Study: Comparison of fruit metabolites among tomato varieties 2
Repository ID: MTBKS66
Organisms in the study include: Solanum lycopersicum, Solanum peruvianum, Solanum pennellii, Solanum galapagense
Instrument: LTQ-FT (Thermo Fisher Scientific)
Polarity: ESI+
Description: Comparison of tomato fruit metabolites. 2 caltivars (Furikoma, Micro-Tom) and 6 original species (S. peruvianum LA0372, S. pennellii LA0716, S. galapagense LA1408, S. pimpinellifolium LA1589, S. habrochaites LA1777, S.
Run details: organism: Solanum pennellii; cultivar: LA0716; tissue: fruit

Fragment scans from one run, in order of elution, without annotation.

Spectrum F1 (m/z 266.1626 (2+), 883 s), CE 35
[
222.126[100]
310.222[85]
257.687[17]
311.228[13]
223.216[10]
184.241[10]
367.294[8]
293.277[7]
123.076[5]
]

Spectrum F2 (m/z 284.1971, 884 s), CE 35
[
266.207[100]
]

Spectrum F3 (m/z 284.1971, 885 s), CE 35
[
266.193[100]
]

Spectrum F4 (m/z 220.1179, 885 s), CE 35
[
202.073[100]
90.105[40]
184.181[27]
116.081[4]
]

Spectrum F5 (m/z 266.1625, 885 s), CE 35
[
222.152[100]
257.779[21]
223.224[8]
184.234[7]
123.059[6]
]

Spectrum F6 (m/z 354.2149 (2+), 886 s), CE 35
[
345.790[100]
336.353[41]
391.297[30]
163.070[24]
533.369[18]
299.186[11]
267.213[9]
392.346[5]
327.709[5]
337.389[4]
331.203[4]
]

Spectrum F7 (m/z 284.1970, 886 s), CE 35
[
266.174[100]
142.145[4]
]

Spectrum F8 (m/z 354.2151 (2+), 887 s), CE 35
[
345.779[100]
336.348[46]
391.317[40]
163.081[22]
533.387[18]
299.160[16]
267.153[11]
392.365[5]
322.358[4]
331.307[4]
]

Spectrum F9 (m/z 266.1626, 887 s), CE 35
[
222.184[100]
257.757[20]
223.228[8]
123.119[7]
]

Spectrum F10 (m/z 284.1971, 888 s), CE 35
[
266.181[100]
142.129[7]
]

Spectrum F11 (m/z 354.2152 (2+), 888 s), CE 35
[
345.789[100]
336.299[47]
391.264[35]
163.151[25]
533.359[18]
299.116[17]
267.210[10]
392.424[5]
129.173[4]
168.634[4]
]

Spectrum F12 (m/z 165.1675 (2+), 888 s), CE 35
[
156.685[100]
]

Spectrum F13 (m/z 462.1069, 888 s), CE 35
[
444.097[100]
270.014[35]
227.995[30]
288.115[12]
416.083[11]
163.125[6]
426.059[6]
]

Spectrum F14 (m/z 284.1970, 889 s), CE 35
[
266.198[100]
142.192[16]
124.149[5]
]

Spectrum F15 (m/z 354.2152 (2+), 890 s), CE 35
[
345.775[100]
336.369[51]
391.290[39]
163.037[27]
533.344[20]
299.248[18]
267.179[9]
392.374[6]
331.300[5]
322.445[5]
534.410[4]
168.776[4]
]

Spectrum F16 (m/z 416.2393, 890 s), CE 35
[
254.196[100]
236.213[8]
]

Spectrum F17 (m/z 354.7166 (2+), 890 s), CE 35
[
345.827[100]
336.351[33]
391.291[27]
163.068[18]
533.328[15]
299.239[13]
267.276[10]
337.338[6]
534.409[6]
392.328[6]
]

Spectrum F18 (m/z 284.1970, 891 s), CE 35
[
266.226[100]
142.095[27]
124.140[6]
]

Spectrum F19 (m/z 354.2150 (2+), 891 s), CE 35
[
345.672[100]
336.343[51]
391.234[40]
163.085[33]
533.322[27]
299.173[19]
267.286[13]
346.380[10]
392.337[6]
327.754[5]
331.340[4]
337.383[4]
322.256[4]
]

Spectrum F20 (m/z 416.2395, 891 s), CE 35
[
254.208[100]
236.246[7]
]

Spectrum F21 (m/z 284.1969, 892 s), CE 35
[
266.226[100]
142.132[34]
124.218[9]
]

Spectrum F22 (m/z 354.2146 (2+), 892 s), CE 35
[
345.768[100]
336.377[49]
391.314[38]
163.110[25]
533.381[19]
299.169[14]
267.321[14]
327.836[5]
534.485[4]
331.452[4]
129.064[4]
392.324[4]
]

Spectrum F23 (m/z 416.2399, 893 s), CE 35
[
254.184[100]
236.299[10]
]

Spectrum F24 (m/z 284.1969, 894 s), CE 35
[
266.135[100]
142.125[41]
124.112[9]
248.344[4]
]

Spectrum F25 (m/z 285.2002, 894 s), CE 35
[
267.209[100]
142.103[19]
143.103[16]
125.120[5]
124.126[4]
]

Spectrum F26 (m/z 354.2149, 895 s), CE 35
[
345.653[100]
336.367[36]
163.061[15]
299.183[8]
346.285[7]
267.186[5]
327.791[4]
]

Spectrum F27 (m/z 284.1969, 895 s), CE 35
[
266.170[100]
142.126[36]
124.117[10]
]

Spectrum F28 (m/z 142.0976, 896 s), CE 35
[
97.970[100]
133.155[10]
96.129[7]
60.056[6]
81.105[5]
82.990[5]
]

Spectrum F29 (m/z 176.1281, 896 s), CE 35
[
158.020[100]
130.160[53]
144.117[17]
134.992[10]
144.812[6]
]

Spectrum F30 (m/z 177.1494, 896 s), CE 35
[
160.136[100]
159.153[41]
168.081[38]
149.146[14]
147.160[11]
153.955[11]
145.180[10]
132.155[7]
141.019[7]
]

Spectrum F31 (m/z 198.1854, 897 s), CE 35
[
97.043[100]
83.110[98]
100.022[40]
114.090[31]
180.169[27]
78.990[24]
125.128[19]
163.202[18]
138.131[11]
135.160[11]
142.066[10]
181.080[10]
123.166[6]
104.984[5]
139.061[5]
137.176[4]
]

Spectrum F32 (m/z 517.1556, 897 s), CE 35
[
163.099[100]
324.877[44]
307.110[7]
324.216[6]
]

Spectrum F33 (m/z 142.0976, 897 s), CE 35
[
97.988[100]
124.131[84]
125.121[22]
114.106[16]
100.082[15]
107.109[14]
60.021[11]
105.028[5]
]

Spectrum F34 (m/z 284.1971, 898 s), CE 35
[
266.244[100]
142.108[30]
124.156[8]
248.221[4]
]

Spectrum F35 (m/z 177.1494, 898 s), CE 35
[
160.095[100]
159.027[71]
168.069[56]
149.101[41]
131.172[31]
141.059[15]
145.150[15]
154.135[12]
135.130[8]
147.133[7]
132.120[6]
133.026[6]
121.135[5]
109.120[5]
]

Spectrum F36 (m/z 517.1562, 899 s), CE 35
[
163.048[100]
324.899[44]
307.185[8]
324.224[6]
]

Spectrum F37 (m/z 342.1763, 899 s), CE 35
[
162.922[100]
180.142[43]
324.844[8]
274.028[6]
324.130[4]
]

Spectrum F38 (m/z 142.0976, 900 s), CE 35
[
124.119[100]
97.984[88]
125.064[19]
114.024[7]
133.064[6]
135.993[6]
]

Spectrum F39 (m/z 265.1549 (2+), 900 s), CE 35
[
367.234[100]
163.050[91]
256.554[18]
]

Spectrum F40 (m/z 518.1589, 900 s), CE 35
[
163.054[100]
164.003[61]
325.920[41]
324.940[34]
308.068[7]
485.667[6]
500.380[5]
499.724[4]
]

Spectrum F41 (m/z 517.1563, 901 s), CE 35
[
163.053[100]
324.978[49]
307.079[8]
324.124[5]
]

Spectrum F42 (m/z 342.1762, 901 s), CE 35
[
162.987[100]
180.039[46]
117.115[29]
324.796[13]
127.125[6]
]

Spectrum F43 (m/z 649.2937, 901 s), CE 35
[
631.109[100]
613.164[47]
502.152[14]
448.277[12]
520.103[11]
577.156[11]
565.058[8]
595.083[8]
487.111[7]
496.805[6]
431.062[5]
468.130[5]
484.269[4]
632.276[4]
527.955[4]
468.899[4]
529.089[4]
627.221[4]
]

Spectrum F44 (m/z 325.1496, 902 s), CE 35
[
269.135[100]
316.250[35]
268.166[34]
282.121[6]
163.094[5]
288.845[4]
]

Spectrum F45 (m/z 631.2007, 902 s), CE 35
[
469.001[100]
307.178[31]
598.149[6]
]

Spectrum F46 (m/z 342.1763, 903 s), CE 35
[
162.951[100]
180.078[53]
117.148[30]
324.770[14]
127.164[6]
]

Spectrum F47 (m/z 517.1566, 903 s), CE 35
[
163.061[100]
325.004[46]
307.136[6]
324.183[6]
]

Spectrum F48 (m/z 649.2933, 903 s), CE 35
[
631.075[100]
613.159[66]
595.021[21]
502.151[17]
484.084[17]
536.633[16]
487.082[11]
551.107[10]
548.939[9]
529.258[9]
448.108[8]
501.220[7]
440.058[6]
469.208[6]
458.374[6]
632.182[6]
577.092[6]
468.211[6]
600.061[6]
564.621[5]
528.373[5]
520.062[5]
]

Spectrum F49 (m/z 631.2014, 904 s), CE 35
[
469.043[100]
307.140[27]
]

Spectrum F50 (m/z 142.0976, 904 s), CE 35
[
98.051[100]
124.121[44]
114.115[26]
100.139[19]
125.060[9]
96.030[5]
83.077[5]
]

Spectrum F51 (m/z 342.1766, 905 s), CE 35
[
162.930[100]
180.098[43]
324.916[9]
274.037[8]
127.152[6]
324.196[5]
]

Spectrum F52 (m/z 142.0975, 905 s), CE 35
[
98.098[100]
124.132[64]
114.094[19]
60.013[17]
125.148[16]
100.042[16]
142.100[9]
132.936[7]
95.934[6]
84.087[4]
]

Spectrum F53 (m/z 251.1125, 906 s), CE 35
[
234.225[100]
233.137[39]
130.171[17]
174.963[15]
227.072[15]
223.093[12]
181.125[11]
205.239[10]
133.057[8]
215.177[7]
213.229[6]
171.116[6]
135.104[6]
163.143[6]
191.225[6]
132.163[5]
186.961[5]
129.052[4]
192.088[4]
]

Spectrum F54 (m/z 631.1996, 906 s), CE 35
[
469.112[100]
307.261[24]
613.019[16]
463.029[15]
566.461[12]
213.185[11]
621.804[9]
492.568[8]
594.709[7]
516.867[7]
301.092[7]
621.184[7]
456.205[7]
439.193[6]
538.465[6]
582.235[5]
491.771[5]
216.989[5]
432.462[5]
288.959[5]
410.172[5]
322.237[4]
]

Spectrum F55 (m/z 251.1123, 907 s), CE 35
[
234.208[100]
233.115[55]
243.166[24]
175.049[18]
117.086[18]
223.125[18]
192.186[17]
228.773[14]
205.076[12]
191.099[8]
182.154[8]
130.118[7]
195.150[7]
138.182[7]
214.945[6]
172.976[5]
128.919[4]
193.151[4]
]

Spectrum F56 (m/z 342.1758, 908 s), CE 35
[
163.167[100]
273.992[71]
180.213[61]
117.145[36]
324.293[22]
333.157[18]
324.898[17]
301.068[6]
281.970[5]
]

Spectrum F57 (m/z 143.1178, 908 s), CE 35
[
125.015[100]
102.072[46]
97.110[9]
134.138[8]
101.089[6]
]

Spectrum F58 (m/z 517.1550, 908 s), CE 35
[
163.169[100]
324.866[55]
499.240[19]
507.604[13]
307.183[12]
438.054[9]
349.075[6]
498.383[5]
500.195[5]
505.126[4]
369.311[4]
]

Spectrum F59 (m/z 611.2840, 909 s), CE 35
[
450.250[100]
399.223[84]
449.251[55]
398.249[52]
579.363[42]
397.247[33]
448.304[21]
438.152[15]
195.244[11]
370.191[10]
367.348[9]
436.228[9]
437.247[8]
366.403[8]
369.225[7]
196.174[7]
593.260[6]
236.232[6]
237.175[5]
578.369[4]
]

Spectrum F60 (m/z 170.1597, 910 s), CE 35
[
137.085[100]
153.170[10]
]

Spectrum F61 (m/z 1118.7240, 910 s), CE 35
[
497.354[100]
899.075[37]
898.003[21]
]

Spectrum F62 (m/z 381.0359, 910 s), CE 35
[
313.000[100]
311.979[33]
]

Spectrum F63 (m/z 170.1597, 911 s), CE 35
[
137.135[100]
]
